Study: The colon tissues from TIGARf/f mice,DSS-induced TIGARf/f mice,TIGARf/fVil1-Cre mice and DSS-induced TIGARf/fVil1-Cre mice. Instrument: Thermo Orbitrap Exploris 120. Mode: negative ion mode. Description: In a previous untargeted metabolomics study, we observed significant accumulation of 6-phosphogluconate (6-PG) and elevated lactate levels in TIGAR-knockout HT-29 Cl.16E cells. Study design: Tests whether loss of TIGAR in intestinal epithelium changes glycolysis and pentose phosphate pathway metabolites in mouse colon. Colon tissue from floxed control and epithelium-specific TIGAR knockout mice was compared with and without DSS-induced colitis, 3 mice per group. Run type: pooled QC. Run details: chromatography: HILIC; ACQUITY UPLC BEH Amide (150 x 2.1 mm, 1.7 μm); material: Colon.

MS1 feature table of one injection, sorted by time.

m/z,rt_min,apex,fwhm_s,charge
85.0043,8.19,7.0e5,31,-
588.1052,8.19,1.5e5,38,-
116.9286,8.22,3.9e5,69,-
118.9926,8.23,1.7e5,21,-
73.0295,8.23,1.2e5,4,-
231.1350,8.25,2.9e5,3,1
119.9470,8.26,1.5e5,7,-
73.0295,8.31,1.2e5,5,-
96.9696,8.32,2.5e5,4,-
119.9470,8.32,1.7e5,5,-
119.0170,8.34,3.6e5,25,-
143.9915,8.35,3.6e5,18,-
112.0517,8.38,1.7e5,9,-
119.9470,8.38,1.6e5,10,-
73.0295,8.38,1.2e5,7,-
78.9590,8.39,8.1e5,11,-
96.9696,8.39,2.4e5,2,-
203.1037,8.42,1.7e5,7,1
604.0703,8.42,1.7e5,3,1
78.9590,8.44,8.1e5,11,-
140.0119,8.45,5.3e5,27,-
85.0043,8.46,5.1e5,5,-
96.9696,8.47,2.4e5,5,-
73.0295,8.55,1.2e5,8,-
579.0270,8.56,5.4e5,3,1
96.9696,8.56,2.6e5,5,-
402.9945,8.56,1.6e5,3,1
259.0224,8.56,1.4e5,24,-
601.0089,8.56,1.3e5,3,1
119.9470,8.57,1.5e5,32,-
112.0517,8.59,1.5e5,9,-
73.0295,8.63,1.2e5,2,-
101.0244,8.64,2.2e5,4,-
78.9590,8.66,9.0e5,10,-
242.0799,8.66,4.1e5,20,-
652.1712,8.66,2.7e5,3,1
325.5820,8.66,1.4e5,4,2
96.9696,8.68,2.7e5,8,-
112.0516,8.69,1.6e5,6,-
119.0170,8.71,3.7e5,21,-
73.0295,8.71,1.3e5,7,-
582.1178,8.72,1.4e5,29,-
203.0867,8.73,1.1e5,9,-
78.9590,8.77,7.7e5,7,-
96.9696,8.78,2.8e5,7,-
93.0207,8.79,5.5e5,12,-
89.0244,8.79,3.0e5,4,-
334.0263,8.79,2.2e5,4,2
96.0203,8.79,2.0e5,53,-
112.0517,8.79,1.5e5,11,-
693.0651,8.79,1.3e5,7,-
202.0788,8.80,8.7e5,9,-
655.1085,8.80,5.9e5,6,1
667.0644,8.80,5.5e5,5,1
333.0286,8.80,4.2e5,5,2
304.0609,8.80,4.0e5,5,-
272.0888,8.80,4.0e5,5,1
101.0244,8.80,3.7e5,12,1
677.0901,8.80,2.9e5,7,1
306.0672,8.80,2.7e5,7,2
338.0488,8.80,2.1e5,5,1
649.0999,8.80,2.0e5,5,1
306.0762,8.80,2.0e5,6,-
118.9926,8.80,1.9e5,29,-
398.1232,8.80,1.7e5,14,1
671.0852,8.80,1.5e5,6,1
73.0295,8.80,1.5e5,14,-
316.0598,8.80,1.2e5,5,2
794.2104,8.80,1.2e5,5,1
689.0462,8.80,1.2e5,5,1
361.9955,8.80,1.0e5,4,-
203.0867,8.81,1.8e5,8,-
85.0043,8.82,8.3e5,55,-
315.0808,8.83,1.3e5,52,-
115.0037,8.84,1.9e5,7,-
96.9696,8.85,2.9e5,4,-
119.0170,8.87,3.7e5,13,-
83.0251,8.87,1.5e5,71,-
173.1044,8.90,1.9e5,15,1
112.0517,8.95,1.2e5,13,-
96.9696,8.96,2.8e5,6,-
89.0244,8.99,2.9e5,5,-
93.0207,9.02,4.3e5,13,-
73.0295,9.03,1.4e5,45,-
145.0983,9.07,2.7e5,15,1
78.9590,9.14,4.7e5,44,-
119.9470,9.14,1.3e5,4,-
89.0244,9.16,2.9e5,8,-
118.9926,9.17,1.8e5,39,-
203.0867,9.18,1.3e5,9,-
115.0037,9.19,1.2e5,42,-
112.0517,9.20,1.1e5,90,-
119.9470,9.26,1.3e5,4,-
94.9806,9.29,1.8e5,30,-
84.9911,9.30,1.8e5,5,-
119.9470,9.30,1.4e5,6,-
116.9725,9.30,1.2e5,72,-
93.0207,9.30,4.2e5,12,1
133.0142,9.30,1.7e5,14,-
201.0255,9.34,7.9e5,212,-
203.0231,9.35,1.2e5,162,-
93.0207,9.36,4.4e5,8,-
116.9286,9.41,3.7e5,7,-
202.0263,9.41,1.0e5,163,-
119.0170,9.43,3.7e5,47,-
203.0869,9.44,1.1e5,21,-
96.9696,9.45,3.0e5,29,-
89.0244,9.45,2.6e5,3,-
89.0244,9.51,2.7e5,6,-
84.9907,9.54,2.0e5,25,-
119.9470,9.54,1.4e5,13,-
133.0142,9.54,1.4e5,105,-
93.0207,9.55,4.3e5,5,-
96.0203,9.55,1.6e5,6,-
143.9915,9.61,4.4e5,49,1
89.0244,9.61,2.7e5,4,-
143.9915,9.63,4.5e5,5,-
94.9806,9.63,1.7e5,7,-
119.9470,9.63,1.4e5,3,-
96.9696,9.66,3.1e5,14,-
119.9470,9.69,1.3e5,4,-
116.9286,9.72,3.7e5,22,-
119.9470,9.73,1.3e5,3,-
143.9914,9.75,4.6e5,4,-
94.9806,9.78,1.8e5,12,-
85.0043,9.79,5.5e5,12,-
143.9914,9.80,4.4e5,5,-
203.0868,9.81,1.3e5,11,-
89.0244,9.84,2.8e5,17,-
116.9286,9.87,3.5e5,6,-
73.0295,9.89,1.3e5,12,-
78.9590,9.90,3.3e5,7,-
94.9806,9.90,1.8e5,7,-
143.9915,9.93,4.6e5,6,-
89.0244,9.93,2.7e5,6,-
93.0207,9.94,4.6e5,5,-
84.9907,9.94,2.0e5,4,-
119.9470,9.96,1.4e5,93,-
94.9806,9.96,1.7e5,2,-
93.0207,9.97,4.5e5,4,1
143.9915,9.99,4.6e5,5,-
96.0203,10.00,1.8e5,10,-
83.0251,10.00,1.5e5,78,-
145.0268,10.00,1.3e5,8,-
94.9806,10.02,1.9e5,5,-
78.9590,10.03,3.3e5,11,-
73.0295,10.03,1.4e5,11,-
203.0867,10.04,1.3e5,75,-
143.9915,10.07,4.7e5,11,-
85.0043,10.10,4.7e5,17,-
118.9926,10.10,1.7e5,46,-
93.0207,10.10,4.6e5,3,-
89.0244,10.10,2.7e5,7,-
119.0170,10.13,3.7e5,8,-
93.0207,10.15,4.5e5,4,-
89.0244,10.15,2.7e5,7,-
84.9906,10.17,2.1e5,6,-
116.9725,10.17,1.4e5,64,-
101.0244,10.17,1.4e5,14,-
93.0207,10.19,4.3e5,2,-
119.0170,10.20,3.5e5,2,-
73.0295,10.21,1.1e5,2,-
143.9915,10.24,4.7e5,6,-
73.0295,10.25,1.3e5,3,-
85.0043,10.26,4.4e5,6,-
116.9286,10.30,3.7e5,26,-
93.0206,10.30,4.8e5,2,-
119.0170,10.30,3.4e5,8,-
160.0377,10.30,1.4e5,25,-
73.0295,10.30,1.3e5,6,-
145.0268,10.32,1.4e5,25,-
93.0207,10.32,4.7e5,3,-
94.9806,10.32,2.0e5,20,-
120.0316,10.34,8.2e5,25,1
143.9915,10.34,4.6e5,4,-
89.0244,10.35,2.7e5,10,-
93.0207,10.38,4.3e5,2,-
84.9907,10.38,2.0e5,7,-
119.0170,10.40,3.4e5,5,-
85.0043,10.40,4.3e5,6,-
116.9286,10.40,3.7e5,10,-
84.9906,10.41,2.0e5,9,-
96.0203,10.41,1.9e5,2,-
93.0207,10.42,4.3e5,4,-
202.0788,10.43,7.1e5,76,-
78.9590,10.43,3.0e5,5,-
118.9926,10.43,1.6e5,9,-
73.0295,10.43,1.3e5,12,-
299.0062,10.43,1.2e5,203,-
94.9806,10.49,2.0e5,7,-
78.9590,10.51,3.0e5,8,-
96.9696,10.56,3.8e5,48,-
116.9725,10.56,1.4e5,55,-
116.9286,10.57,3.8e5,13,-
85.0043,10.58,5.0e5,11,-
143.9915,10.58,4.6e5,11,1
93.0206,10.60,4.0e5,4,-
119.0170,10.60,3.5e5,11,-
89.0244,10.60,2.5e5,2,-
84.9907,10.60,1.8e5,9,-
101.0244,10.61,1.4e5,27,-
78.9590,10.63,3.0e5,3,-
89.0244,10.64,2.4e5,3,-
143.9914,10.67,4.4e5,8,-
116.9286,10.67,3.6e5,23,-
73.0295,10.68,1.2e5,4,-
96.9696,10.69,4.0e5,15,-
89.0244,10.69,2.6e5,4,-
94.9806,10.69,1.9e5,3,-
73.0295,10.69,1.3e5,11,-
89.0244,10.74,2.7e5,8,-
94.9806,10.76,1.9e5,5,-
78.9590,10.78,3.2e5,14,-
143.9914,10.78,4.4e5,2,-
94.9806,10.78,2.0e5,5,-
118.9926,10.78,1.9e5,22,-
96.0203,10.79,1.9e5,21,-
84.9907,10.80,1.9e5,11,-
112.9859,10.81,5.7e5,2,-
143.9915,10.87,4.3e5,9,-
78.9590,10.88,3.1e5,4,-
73.0295,10.88,1.2e5,2,-
84.9906,10.89,2.0e5,4,-
93.0206,10.91,4.3e5,4,-
85.0043,10.93,4.3e5,10,1
93.0207,10.97,4.4e5,6,1
94.9806,11.00,2.2e5,3,-
101.0244,11.00,1.4e5,14,-
89.0244,11.01,2.9e5,11,-
84.9906,11.01,1.9e5,6,-
78.9590,11.02,3.1e5,12,-
398.1232,11.02,1.1e5,36,1
143.9914,11.03,4.4e5,20,-
118.9926,11.03,2.0e5,16,-
119.0170,11.04,3.6e5,26,-
94.9806,11.08,2.1e5,10,-
96.9696,11.09,4.4e5,35,-
85.0043,11.09,4.1e5,5,-
96.0203,11.09,1.8e5,17,-
101.0244,11.11,1.5e5,6,-
119.0170,11.13,3.7e5,11,-
99.0064,11.14,1.2e5,75,-
83.0251,11.15,1.5e5,41,-
85.0043,11.18,4.2e5,5,-
78.9590,11.19,3.2e5,5,-
94.9806,11.20,2.3e5,5,-
93.0209,11.22,3.8e5,2,1
89.0244,11.22,3.1e5,6,-
355.9772,11.22,9.9e4,88,-
84.9907,11.23,2.0e5,11,-
101.0244,11.23,1.1e5,11,-
85.0043,11.25,4.5e5,4,1
94.9806,11.29,2.1e5,4,-
112.9856,11.30,6.7e5,32,-
78.9591,11.30,2.8e5,3,-
84.9906,11.30,1.9e5,3,-
145.0268,11.30,1.3e5,23,-
89.0244,11.31,3.0e5,2,-
118.9926,11.31,2.1e5,11,-
93.0207,11.32,4.4e5,9,-
85.0043,11.34,4.0e5,3,-
89.0244,11.34,2.9e5,3,-
203.0868,11.34,1.5e5,18,-
143.9914,11.34,4.2e5,13,-
85.0043,11.37,4.0e5,7,-
73.0295,11.38,1.3e5,3,-
94.9806,11.40,2.3e5,3,-
112.9856,11.41,7.3e5,4,-
313.9310,11.41,2.2e5,111,-
387.0255,11.41,1.3e5,169,-
93.0207,11.41,4.4e5,5,-
89.0244,11.41,2.5e5,2,-
84.9907,11.42,2.0e5,7,-
96.9696,11.43,2.7e5,9,-
120.0316,11.44,7.5e5,3,-
272.8832,11.44,1.6e5,32,-
166.9837,11.45,3.8e5,93,1
73.0295,11.45,1.4e5,5,-
239.0597,11.46,1.5e5,12,-
94.9806,11.48,2.8e5,6,-
101.0608,11.48,1.0e5,236,-
85.0043,11.52,3.8e5,5,-
143.9914,11.53,4.4e5,3,-
84.9906,11.53,2.1e5,7,-
119.9470,11.53,1.3e5,4,-
112.9856,11.54,7.4e5,12,-
223.0283,11.54,2.9e5,17,-
305.0231,11.55,1.9e5,179,-
351.2323,11.55,1.2e5,4,1
417.3218,11.56,1.9e5,4,1
116.9725,11.57,1.6e5,37,-
85.0043,11.59,3.8e5,4,-
85.0043,11.63,4.9e5,13,-
143.9915,11.63,4.5e5,6,-
93.0206,11.64,4.9e5,2,-
94.9806,11.64,2.7e5,15,-
345.0149,11.64,1.1e5,35,-
223.0200,11.65,1.5e5,182,-
203.0868,11.65,1.4e5,7,-
119.9470,11.68,1.8e5,12,-
410.9869,11.69,1.3e5,34,-
93.0207,11.74,4.0e5,7,-
84.9907,11.74,1.8e5,11,-
89.0244,11.75,1.5e5,4,-
76.9700,11.78,9.9e4,8,-
328.9843,11.82,1.6e5,34,-
73.0295,11.82,1.5e5,22,-
246.9812,11.83,2.0e5,29,-
76.9700,11.84,1.0e5,3,-
101.0608,11.85,1.4e5,20,-
613.4626,11.88,4.6e5,4,1
101.0608,11.89,1.5e5,5,-
160.0376,11.92,1.6e5,2,-
145.0268,11.92,1.4e5,2,-
116.9725,11.92,1.2e5,11,-
85.0043,11.96,4.3e5,10,-
118.9926,11.96,1.4e5,4,-
94.9806,11.98,3.8e5,14,-
101.0608,12.02,1.7e5,5,-
85.0043,12.05,4.9e5,6,1
116.9286,12.06,4.9e5,17,-
94.9806,12.06,4.4e5,5,-
655.5518,12.06,1.6e5,4,1
101.0608,12.07,1.8e5,3,-
203.0867,12.13,1.2e5,8,-
73.0295,12.14,1.9e5,20,-
243.8993,12.17,2.7e5,30,-
392.9760,12.18,1.3e5,53,-
245.8948,12.24,1.1e5,30,-
203.0869,12.25,1.5e5,9,-
209.9490,12.25,1.1e5,22,-
85.0043,12.26,5.3e5,12,-
73.0295,12.29,2.6e5,10,-
76.9700,12.29,2.1e5,27,-
94.9806,12.32,5.7e5,16,-
242.9853,12.33,2.3e5,88,1
93.0207,12.34,6.4e5,17,-
212.0751,12.34,3.8e5,91,-
135.0201,12.34,1.6e5,77,-
204.9245,12.35,1.0e5,32,-
93.0206,12.36,2.5e5,5,-
101.0608,12.38,2.8e5,19,-
161.9136,12.39,1.8e5,22,-
478.9742,12.40,1.3e5,74,-
119.9470,12.42,3.2e5,63,-
121.9441,12.43,1.6e5,49,-
571.8538,12.44,2.8e5,17,-
85.0043,12.46,6.9e5,16,-
316.9208,12.46,3.0e5,21,-
160.9355,12.46,1.3e5,20,-
459.8570,12.46,1.2e5,24,-
401.8982,12.47,5.8e5,20,-
155.9470,12.47,2.4e5,32,-
656.8317,12.47,1.3e5,15,-
231.9435,12.48,8.9e5,27,-
417.8721,12.48,2.6e5,20,-
587.8278,12.48,2.5e5,17,-
434.8609,12.48,2.1e5,50,-
173.9575,12.48,2.0e5,47,-
374.8793,12.48,1.9e5,25,-
198.9907,12.48,1.3e5,39,-
201.9061,12.48,1.2e5,25,-
76.9700,12.49,8.2e5,23,-
334.9385,12.49,5.8e5,41,1
234.9214,12.49,5.3e5,47,-
294.8880,12.49,2.8e5,37,-
458.8972,12.49,1.1e5,32,-
603.8016,12.49,1.1e5,17,-
258.9577,12.50,3.7e5,45,-
166.9838,12.50,2.2e5,38,-
392.8503,12.50,2.1e5,35,1
174.9543,12.50,1.8e5,49,-
310.9020,12.51,4.2e5,35,-
293.8910,12.51,3.9e5,36,-
757.7826,12.51,1.1e5,16,-
299.0081,12.52,4.8e5,24,1
257.9602,12.52,4.6e5,35,-
486.8760,12.52,3.4e5,20,-
502.8500,12.52,3.0e5,20,-
398.9306,12.52,2.7e5,49,-
672.8052,12.52,1.8e5,14,-
416.8866,12.52,1.7e5,34,1
362.9998,12.52,1.7e5,45,-
518.8247,12.52,1.2e5,16,-
160.0377,12.53,2.5e5,2,-
182.9641,12.53,2.5e5,26,-
145.0268,12.53,2.3e5,2,-
274.9716,12.53,2.2e5,32,-
197.9935,12.53,1.2e5,34,-
688.7791,12.53,1.1e5,13,-
121.0150,12.53,9.9e4,4,-
221.0307,12.54,4.4e5,38,-
356.9200,12.54,1.7e5,46,-
292.9457,12.54,1.2e5,26,-
233.9242,12.55,7.2e5,44,-
338.9636,12.55,5.6e5,50,1
254.9066,12.55,5.1e5,55,-
280.9974,12.55,1.9e5,31,-
156.9441,12.57,1.4e5,47,-
374.8940,12.58,4.4e5,56,1
